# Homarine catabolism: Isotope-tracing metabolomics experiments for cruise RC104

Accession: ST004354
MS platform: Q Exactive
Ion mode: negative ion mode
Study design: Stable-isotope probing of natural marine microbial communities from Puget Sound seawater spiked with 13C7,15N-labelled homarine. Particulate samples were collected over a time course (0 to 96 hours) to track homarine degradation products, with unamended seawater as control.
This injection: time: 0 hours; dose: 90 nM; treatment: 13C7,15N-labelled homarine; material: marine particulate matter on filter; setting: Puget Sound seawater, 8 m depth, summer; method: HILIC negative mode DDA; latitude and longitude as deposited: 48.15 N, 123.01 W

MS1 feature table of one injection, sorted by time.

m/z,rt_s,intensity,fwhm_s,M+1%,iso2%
161.9126,4,2.1e4,12,-,-
61.1149,6,6.4e4,10,-,-
169.9278,9,4.3e4,34,-,-
114.9350,9,4.0e4,8,-,-
188.8967,10,2.5e4,13,-,-
61.0167,12,5.0e4,12,-,-
190.8937,14,1.2e4,21,-,-
212.0255,16,1.7e4,25,-,-
355.1871,16,1.3e4,18,-,-
212.8741,17,5.1e4,5,-,-
211.2788,17,5.0e4,19,-,-
135.0346,17,1.2e4,30,-,-
107.0238,18,5.3e4,18,-,-
173.0824,18,3.7e4,9,-,-
211.0664,18,1.3e4,10,-,-
100.0027,18,1.2e4,17,-,-
135.0300,18,1.2e4,8,-,-
61.9980,20,2.2e4,11,-,-
157.0107,20,1.3e4,15,-,-
141.0002,21,7.2e4,22,-,-
61.0363,21,1.8e4,21,-,-
61.0130,21,1.2e4,23,-,-
118.9256,22,1.5e4,10,-,-
95.9843,22,1.4e4,45,-,-
150.0298,22,1.2e4,8,-,-
223.9182,23,1.2e4,10,-,-
212.3615,25,1.5e4,30,-,-
61.0360,26,4.3e4,68,-,-
121.0282,26,2.2e4,14,-,-
313.9091,26,1.4e4,19,-,-
131.0351,27,7.5e4,14,-,-
159.0665,27,5.6e4,18,-,-
147.0664,27,4.5e4,13,-,-
146.0712,27,4.2e4,9,-,-
186.0776,27,4.1e4,13,-,-
144.0555,27,4.0e4,6,-,-
149.0458,27,3.7e4,8,-,-
198.0779,27,3.6e4,5,-,-
90.0084,27,2.7e4,30,-,-
172.0619,27,2.7e4,24,-,-
162.0774,27,2.2e4,14,-,-
156.0556,27,2.0e4,9,-,-
146.0348,27,1.7e4,18,-,-
187.0616,27,1.6e4,14,-,-
200.0933,27,1.5e4,6,-,-
158.0461,27,1.5e4,9,-,-
337.3302,27,1.4e4,23,-,-
124.0003,27,1.3e4,34,-,-
158.0713,27,1.2e4,14,-,-
61.0165,28,5.3e4,16,-,-
145.9824,28,1.5e4,14,-,-
212.1230,30,1.9e4,43,-,-
61.0078,34,1.2e4,34,-,-
211.2789,35,4.7e4,20,-,-
164.0455,35,1.2e4,42,-,-
116.9583,36,2.5e4,46,-,-
156.9954,36,1.5e4,5,-,-
158.9553,36,1.2e4,35,-,-
99.0187,37,8.0e4,9,-,-
110.0347,37,6.5e4,18,-,-
61.0165,37,6.2e4,14,-,-
131.0351,37,6.0e4,5,-,-
68.0129,37,6.0e4,9,-,-
157.0509,37,5.6e4,5,-,-
108.0190,37,3.4e4,6,-,-
76.9867,37,3.0e4,10,-,-
165.0771,37,2.0e4,20,-,-
104.0241,37,1.6e4,6,-,-
273.9166,40,2.6e4,22,-,-
474.2852,40,1.7e4,10,-,-
62.9841,40,1.2e4,9,-,-
61.1150,41,7.7e4,14,-,-
61.0173,43,3.1e4,12,-,-
121.0282,44,2.2e4,10,-,-
225.0885,44,1.3e4,13,-,-
160.0507,44,1.2e4,9,-,-
211.9117,46,2.6e4,36,-,-
207.9443,46,2.5e4,34,-,-
94.9124,46,1.7e4,10,-,-
119.0238,46,1.6e4,18,-,-
204.9124,48,4.5e4,97,-,-
162.0775,48,1.5e4,42,-,-
61.1150,50,7.5e4,10,-,-
185.0824,50,1.2e4,12,-,-
211.2792,52,4.3e4,13,-,-
212.1311,52,3.9e4,65,-,-
313.9092,52,1.4e4,31,-,-
65.9972,53,3.9e4,19,-,-
138.0661,53,3.7e4,39,-,-
108.0554,53,3.6e4,7,-,-
149.0457,53,1.7e4,25,-,-
84.0190,53,1.4e4,13,-,-
244.9053,54,3.2e4,67,-,-
250.0363,54,1.7e4,68,-,-
400.8673,56,2.4e4,51,-,-
121.0283,56,2.1e4,38,-,-
80.0104,57,8.1e4,303,-,-
141.0002,57,7.4e4,18,-,-
61.0166,57,7.0e4,13,-,-
294.9032,57,4.6e4,71,-,-
